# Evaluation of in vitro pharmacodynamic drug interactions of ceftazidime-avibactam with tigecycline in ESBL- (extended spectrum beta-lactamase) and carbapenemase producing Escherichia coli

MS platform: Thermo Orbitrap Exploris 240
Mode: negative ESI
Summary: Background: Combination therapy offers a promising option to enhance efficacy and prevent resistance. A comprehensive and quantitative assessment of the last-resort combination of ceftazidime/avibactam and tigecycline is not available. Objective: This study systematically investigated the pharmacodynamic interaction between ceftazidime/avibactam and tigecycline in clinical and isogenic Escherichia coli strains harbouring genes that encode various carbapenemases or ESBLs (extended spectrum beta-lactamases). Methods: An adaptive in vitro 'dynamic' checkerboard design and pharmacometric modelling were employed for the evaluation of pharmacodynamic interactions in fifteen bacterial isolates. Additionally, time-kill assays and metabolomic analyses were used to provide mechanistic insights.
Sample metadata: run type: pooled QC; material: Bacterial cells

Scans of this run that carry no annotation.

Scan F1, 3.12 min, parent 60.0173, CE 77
m/z 60.0173,100|59.9854,1.

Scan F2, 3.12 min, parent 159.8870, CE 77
m/z 159.8872,15|141.3452,7|79.1357,6|61.9884,100|54.5418,6|45.9934,8|44.1888,8.

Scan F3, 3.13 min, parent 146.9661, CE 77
m/z 61.9885,100|45.9936,4.

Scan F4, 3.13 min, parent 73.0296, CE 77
m/z 73.0296,100|68.7749,3.

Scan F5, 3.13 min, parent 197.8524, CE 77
m/z 139.6117,6|121.0875,6|72.9312,5|72.5786,5|61.9885,100|58.6853,5.

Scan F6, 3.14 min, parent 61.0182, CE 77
m/z 61.0182,100.

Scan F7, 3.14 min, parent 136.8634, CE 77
m/z 136.8631,100|134.9957,5|99.9262,7|79.9754,4|59.0140,5|44.0611,5.

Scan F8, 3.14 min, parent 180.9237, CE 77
m/z 180.9240,21|83.0251,100|70.1741,15|57.7466,14|54.4938,15|51.6030,16.

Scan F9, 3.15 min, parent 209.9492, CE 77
m/z 209.9493,14|61.9885,100.

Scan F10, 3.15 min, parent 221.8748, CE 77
m/z 159.8871,74|123.9022,23|61.9884,100.

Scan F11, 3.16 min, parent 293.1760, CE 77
m/z 293.1798,5|236.1341,6|236.1057,75|221.1548,100|220.1469,49|192.1159,6|96.9606,4|71.0142,6.

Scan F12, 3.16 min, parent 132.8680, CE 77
m/z 132.8681,100|111.8491,1|82.9042,2|53.0647,1.
